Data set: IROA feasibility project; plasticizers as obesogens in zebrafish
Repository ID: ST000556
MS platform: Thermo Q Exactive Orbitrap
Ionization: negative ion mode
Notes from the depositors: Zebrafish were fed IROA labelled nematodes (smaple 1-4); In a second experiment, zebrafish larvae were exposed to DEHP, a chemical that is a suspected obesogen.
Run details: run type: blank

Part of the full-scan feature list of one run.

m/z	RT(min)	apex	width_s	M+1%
97.040	0.88	1.1e4	3	-
144.992	0.89	1.2e4	1	-
340.937	0.90	1.9e4	1	-
219.893	0.91	2.4e4	1	-
198.917	0.91	1.3e4	2	-
114.984	0.91	1.3e4	1	-
170.921	0.91	1.2e4	1	-
154.974	0.92	1.3e4	5	-
219.949	0.92	1.5e4	2	-
176.952	0.93	1.1e4	2	-
112.989	0.93	1.7e4	3	-
372.901	0.93	1.3e4	1	-
174.004	0.94	1.2e4	12	-
198.895	0.95	2.0e4	1	-
100.988	0.95	5.4e4	4	-
113.035	0.95	1.5e4	3	-
160.842	0.96	2.0e4	6	-
128.010	0.96	1.2e4	4	-
100.988	0.96	5.9e4	3	-
150.983	0.96	1.7e4	2	-
129.976	0.96	1.2e4	3	-
352.931	0.97	1.4e4	3	-
84.009	0.97	4.8e4	10	-
308.915	0.97	2.1e4	7	-
146.010	0.97	2.1e4	2	-
158.009	0.97	1.3e4	2	-
212.966	0.97	1.2e4	8	-
117.016	0.98	9.7e3	18	-
99.020	0.99	2.0e4	1	-
180.999	0.99	1.4e4	3	-
524.864	0.99	1.1e4	5	-
90.912	0.99	9.5e3	2	-
219.893	1.00	2.3e4	2	-
197.940	1.00	1.7e4	1	-
269.855	1.00	1.3e4	3	-
89.077	1.00	7.7e4	1	-
256.902	1.00	2.0e4	3	-
130.966	1.00	1.2e4	1	-
100.988	1.01	5.4e4	3	-
136.932	1.01	2.1e4	4	-
115.015	1.01	2.1e4	3	-
258.915	1.02	9.5e3	5	-
330.924	1.02	2.1e4	2	-
334.877	1.02	1.2e4	4	-
263.939	1.04	1.8e4	8	-
133.014	1.05	3.4e4	17	-
100.988	1.05	5.0e4	3	-
117.114	1.06	1.3e4	2	-
252.907	1.06	1.1e4	6	-
328.907	1.06	2.9e4	5	-
102.949	1.06	1.6e4	1	-
116.850	1.06	1.3e4	2	-
90.912	1.06	1.0e4	2	-
89.076	1.06	7.2e4	1	-
211.981	1.06	2.2e4	3	-
536.896	1.06	1.4e4	2	-
128.010	1.06	1.3e4	3	-
238.913	1.07	1.5e4	1	-
112.989	1.07	1.4e4	2	-
258.971	1.07	1.2e4	5	-
221.941	1.07	2.6e4	14	-
299.859	1.07	1.8e4	1	-
144.976	1.08	2.0e4	5	-
114.990	1.08	1.9e4	1	-
302.899	1.08	1.8e4	3	-
238.931	1.08	1.2e4	3	-
127.999	1.09	1.6e4	1	-
238.878	1.10	2.0e4	5	-
157.979	1.10	1.9e4	3	-
372.901	1.10	1.4e4	3	-
246.971	1.11	1.9e4	5	-
308.930	1.11	1.9e4	3	-
227.900	1.11	1.4e4	2	-
86.007	1.11	1.5e4	5	-
87.019	1.11	1.2e4	3	-
100.988	1.12	5.5e4	2	-
313.946	1.12	1.7e4	1	-
198.894	1.13	2.1e4	5	-
100.988	1.13	6.2e4	2	-
254.884	1.14	1.3e4	2	-
89.077	1.15	7.2e4	2	-
94.980	1.16	1.3e4	3	-
199.937	1.16	1.3e4	1	-
91.026	1.16	1.2e4	40	-
144.923	1.16	2.9e4	7	-
524.864	1.16	1.1e4	7	-
231.979	1.17	2.0e4	2	-
117.019	1.17	1.2e4	2	-
219.893	1.17	1.6e4	4	-
100.988	1.18	5.3e4	2	-
120.002	1.18	1.7e4	4	-
96.009	1.18	1.3e4	3	-
344.880	1.19	2.0e4	2	-
320.886	1.19	1.6e4	1	-
116.949	1.19	1.2e4	9	-
201.015	1.19	1.2e4	2	-
128.035	1.19	1.6e4	3	-
100.988	1.20	5.3e4	2	-
199.981	1.20	1.6e4	2	-
155.991	1.20	1.4e4	2	-
198.894	1.21	1.8e4	2	-
218.983	1.21	1.3e4	1	-
157.011	1.21	2.4e4	2	-
140.981	1.22	1.3e4	4	-
154.974	1.23	1.5e4	1	-
136.932	1.23	2.1e4	3	-
258.915	1.23	1.3e4	1	-
206.972	1.23	1.1e4	4	-
98.024	1.24	2.8e4	13	-
226.928	1.24	2.0e4	3	-
144.945	1.24	1.6e4	2	-
112.004	1.25	3.3e4	10	-
112.989	1.25	2.2e4	3	-
100.985	1.25	1.9e4	4	-
73.996	1.25	1.3e4	1	-
530.879	1.25	2.4e4	14	-
158.009	1.25	1.4e4	4	-
310.917	1.25	1.1e4	1	-
84.009	1.26	6.5e4	23	-
146.009	1.26	2.6e4	9	-
141.030	1.26	1.8e4	3	-
127.015	1.26	1.7e4	5	-
91.093	1.26	1.1e4	1	-
97.040	1.26	1.3e4	8	-
102.020	1.27	2.8e4	7	-
154.947	1.27	1.1e4	1	-
100.988	1.27	4.7e4	1	-
138.031	1.27	2.1e4	8	-
258.915	1.27	1.3e4	2	-
101.007	1.28	2.3e4	6	-
142.014	1.28	1.1e4	7	-
144.975	1.28	2.4e4	8	-
149.009	1.28	2.6e4	12	-
162.839	1.28	1.7e4	2	-
201.015	1.28	1.7e4	8	-
114.984	1.28	1.3e4	3	-
139.015	1.28	1.2e4	2	-
99.019	1.29	2.3e4	7	-
127.999	1.29	1.9e4	5	-
174.004	1.29	1.6e4	5	-
203.983	1.29	1.3e4	4	-
150.983	1.30	1.3e4	7	-
310.931	1.30	2.3e4	12	-
113.035	1.30	2.3e4	6	-
137.981	1.30	1.6e4	1	-
115.015	1.31	2.4e4	3	-
157.025	1.31	1.3e4	2	-
258.971	1.31	1.3e4	8	-
154.974	1.31	1.3e4	8	-
262.893	1.31	1.2e4	2	-
136.932	1.31	1.9e4	1	-
372.901	1.31	1.3e4	1	-
419.906	1.32	1.4e4	3	-
103.999	1.32	1.6e4	3	-
87.019	1.32	1.3e4	2	-
215.994	1.32	1.3e4	6	-
196.941	1.33	1.8e4	3	-
189.999	1.34	1.8e4	6	-
158.009	1.34	1.4e4	2	-
346.888	1.34	1.3e4	2	-
88.899	1.34	7.3e4	2	-
100.985	1.35	2.1e4	2	-
100.988	1.36	4.9e4	1	-
197.940	1.36	1.9e4	3	-
126.944	1.36	1.2e4	3	-
89.076	1.36	6.4e4	2	-
310.917	1.36	1.2e4	1	-
263.939	1.37	1.7e4	2	-
208.917	1.38	2.8e4	2	-
242.906	1.40	1.5e4	1	-
88.899	1.41	6.8e4	3	-
100.988	1.41	5.7e4	2	-
184.970	1.41	2.4e4	5	-
141.030	1.41	1.3e4	1	-
219.893	1.43	2.6e4	2	-
112.989	1.43	2.0e4	3	-
100.988	1.43	6.4e4	1	-
536.896	1.43	1.4e4	7	-
269.855	1.43	1.5e4	2	-
111.020	1.44	1.7e4	2	-
160.842	1.44	2.0e4	1	-
378.919	1.44	1.4e4	2	-
334.877	1.44	1.4e4	5	-
206.972	1.44	8.4e3	7	-
328.907	1.45	2.8e4	5	-
419.905	1.46	1.4e4	2	-
94.980	1.46	1.4e4	2	-
372.901	1.46	8.4e3	4	-
238.878	1.47	2.1e4	7	-
208.938	1.48	8.5e3	2	-
144.991	1.48	8.4e3	8	-
226.928	1.48	2.2e4	1	-
229.963	1.49	2.0e4	2	-
89.076	1.49	6.8e4	3	-
100.985	1.49	2.2e4	4	-
86.007	1.49	1.0e4	15	-
144.975	1.50	2.6e4	5	-
230.975	1.50	1.8e4	2	-
100.988	1.50	6.7e4	4	-
352.931	1.50	1.7e4	1	-
117.016	1.50	1.3e4	11	-
103.999	1.51	1.5e4	6	-
78.958	1.51	2.1e4	4	-
302.899	1.51	1.8e4	2	-
310.917	1.51	1.2e4	8	-
290.948	1.53	2.6e4	4	-
258.971	1.53	1.7e4	4	-
152.959	1.53	8.5e3	2	-
206.972	1.53	1.3e4	2	-
308.914	1.54	1.8e4	3	-
120.002	1.55	2.0e4	2	-
263.939	1.55	2.0e4	1	-
160.918	1.55	1.7e4	2	-
242.907	1.55	1.6e4	1	-
116.949	1.55	1.1e4	11	-
88.900	1.55	7.2e4	2	-
198.894	1.55	2.3e4	4	-
100.988	1.56	6.7e4	4	-
116.035	1.56	1.2e4	12	-
88.899	1.57	7.9e4	1	-
231.932	1.57	2.1e4	2	-
316.948	1.57	1.4e4	2	-
140.980	1.57	1.3e4	2	-
154.974	1.59	1.2e4	3	-
113.035	1.59	1.8e4	2	-
298.916	1.59	1.9e4	3	-
88.899	1.60	7.2e4	2	-
100.988	1.60	5.9e4	3	-
91.995	1.60	1.3e4	6	-
170.921	1.60	1.5e4	3	-
137.981	1.61	1.3e4	4	-
263.939	1.63	1.5e4	2	-
113.035	1.63	1.5e4	1	-
100.988	1.64	6.8e4	2	-
346.888	1.64	8.5e3	2	-
238.878	1.65	1.7e4	4	-
219.893	1.65	1.8e4	1	-
114.989	1.65	1.6e4	2	-
524.864	1.66	1.4e4	2	-
328.907	1.66	2.5e4	2	-
206.972	1.66	1.5e4	3	-
94.980	1.66	1.3e4	9	-
212.966	1.67	1.8e4	2	-
89.076	1.68	8.2e4	2	-
227.900	1.68	1.4e4	5	-
100.988	1.68	6.1e4	3	-
144.992	1.68	8.9e3	5	-
160.842	1.69	1.9e4	4	-
334.877	1.69	1.9e4	1	-
84.009	1.70	4.4e4	18	-
352.931	1.70	1.9e4	1	-
419.906	1.70	1.4e4	7	-
88.901	1.71	7.1e4	1	-
155.992	1.71	8.5e3	4	-
118.966	1.72	1.4e4	2	-
320.923	1.73	1.2e4	2	-
344.880	1.73	1.6e4	1	-
202.950	1.74	8.9e3	6	-
524.862	1.75	1.5e4	3	-
100.988	1.75	6.3e4	2	-
102.949	1.76	1.9e4	3	-
128.035	1.76	3.2e4	3	-
117.114	1.77	1.7e4	2	-
127.999	1.77	1.4e4	2	-
310.917	1.78	1.4e4	2	-
208.938	1.78	8.6e3	6	-
232.902	1.78	7.8e4	312	-
114.984	1.79	1.4e4	2	-
222.936	1.79	2.1e4	5	-
256.902	1.79	2.5e4	5	-
100.988	1.80	6.3e4	2	-
117.018	1.80	1.2e4	2	-
112.004	1.81	1.9e4	2	-
100.988	1.82	5.8e4	2	-
298.916	1.82	2.3e4	2	-
310.917	1.82	1.3e4	3	-
113.035	1.83	1.4e4	3	-
238.878	1.83	1.9e4	4	-
184.970	1.84	2.4e4	6	-
191.020	1.84	8.4e3	3	-
118.966	1.84	1.3e4	16	-
219.893	1.85	1.9e4	4	-
344.880	1.85	1.7e4	1	-
116.951	1.85	1.2e4	1	-
156.963	1.85	2.1e4	3	-
127.015	1.85	1.8e4	1	-
197.040	1.86	2.6e4	3	-
128.959	1.86	1.4e4	3	-
117.016	1.86	9.2e3	9	-
116.986	1.87	3.7e4	2	-
302.898	1.87	1.9e4	2	-
308.930	1.87	2.0e4	1	-
144.992	1.88	1.3e4	6	-
198.918	1.88	1.4e4	2	-
86.007	1.88	1.1e4	6	-
97.004	1.89	1.4e4	2	-
100.988	1.89	6.2e4	4	-
176.953	1.89	1.2e4	3	-
157.979	1.90	1.9e4	2	-
120.002	1.90	1.8e4	2	-
318.830	1.90	1.5e4	2	-
127.015	1.91	1.8e4	1	-
103.999	1.91	1.4e4	2	-
154.974	1.91	8.5e3	10	-
290.933	1.91	1.4e4	2	-
374.912	1.92	2.1e4	1	-
138.031	1.92	9.9e3	7	-
203.983	1.92	1.7e4	4	-
112.989	1.92	1.4e4	2	-
100.988	1.93	6.2e4	3	-
198.894	1.93	2.1e4	1	-
144.975	1.93	2.6e4	2	-
352.931	1.93	2.3e4	2	-
286.934	1.94	1.6e4	2	-
178.884	1.94	1.4e4	2	-
196.941	1.95	1.8e4	1	-
91.094	1.95	9.5e3	4	-
419.906	1.95	1.5e4	2	-
114.984	1.96	8.5e3	6	-
117.115	1.96	1.6e4	2	-
299.859	1.96	1.5e4	3	-
227.900	1.97	8.4e3	4	-
100.988	1.98	7.1e4	1	-
229.963	1.98	1.5e4	1	-
352.930	1.98	2.1e4	2	-
116.949	1.98	1.2e4	30	-
230.975	1.99	1.8e4	2	-
180.999	1.99	1.5e4	2	-
100.988	1.99	5.9e4	2	-
180.899	1.99	1.5e4	4	-
116.850	2.00	1.3e4	4	-
86.007	2.00	1.2e4	4	-
84.009	2.00	3.9e4	31	-
199.937	2.00	1.5e4	2	-
119.947	2.00	1.3e4	3	-
116.986	2.01	4.1e4	3	-
246.970	2.02	2.1e4	6	-
117.017	2.02	1.1e4	3	-
100.988	2.02	5.7e4	1	-
94.980	2.02	1.6e4	3	-
274.965	2.02	1.4e4	2	-
310.917	2.02	8.6e3	2	-
524.862	2.03	1.5e4	2	-
127.999	2.03	1.4e4	4	-
128.036	2.04	1.5e4	2	-
102.949	2.04	1.4e4	3	-
219.893	2.04	1.8e4	2	-
141.030	2.04	8.5e3	3	-
340.937	2.05	2.3e4	6	-
440.886	2.05	1.6e4	2	-
144.975	2.05	2.6e4	3	-
256.903	2.05	2.3e4	2	-
313.946	2.05	1.7e4	2	-
100.988	2.06	6.0e4	2	-
231.978	2.06	2.0e4	2	-
114.984	2.06	8.6e3	2	-
246.944	2.07	2.6e4	15	-
149.009	2.07	1.8e4	3	-
157.979	2.07	1.7e4	1	-
101.007	2.07	1.4e4	2	-
178.884	2.07	1.3e4	8	-
206.972	2.08	1.4e4	5	-
100.988	2.08	6.5e4	1	-
112.989	2.08	2.1e4	2	-
231.956	2.08	1.5e4	2	-
113.035	2.08	8.5e3	6	-
128.959	2.08	8.5e3	2	-
90.980	2.09	1.4e4	10	-
212.966	2.10	1.4e4	2	-
220.950	2.10	1.1e4	1	-
298.916	2.10	2.5e4	3	-
141.030	2.10	1.3e4	1	-
199.937	2.10	9.1e3	10	-
198.917	2.11	1.5e4	2	-
206.972	2.11	1.2e4	3	-
372.902	2.11	8.3e3	5	-
160.918	2.11	2.2e4	2	-
126.944	2.11	8.5e3	6	-
100.988	2.12	6.2e4	2	-
116.949	2.12	9.7e3	31	-
302.899	2.12	1.8e4	3	-
168.926	2.13	8.7e3	2	-
114.984	2.13	8.6e3	7	-
262.893	2.13	8.5e3	6	-
144.976	2.13	2.4e4	5	-
310.931	2.13	2.1e4	8	-
117.016	2.13	1.3e4	10	-
111.973	2.14	2.6e4	5	-
157.979	2.15	1.7e4	2	-
91.026	2.15	1.2e4	18	-
100.985	2.15	2.0e4	2	-
144.945	2.15	1.8e4	2	-
146.966	2.15	9.1e3	3	-
117.115	2.17	1.3e4	2	-
91.093	2.17	1.3e4	1	-
100.988	2.17	6.3e4	2	-
112.989	2.17	1.7e4	1	-
316.947	2.17	1.5e4	1	-
128.960	2.17	1.4e4	2	-
90.912	2.17	1.1e4	1	-
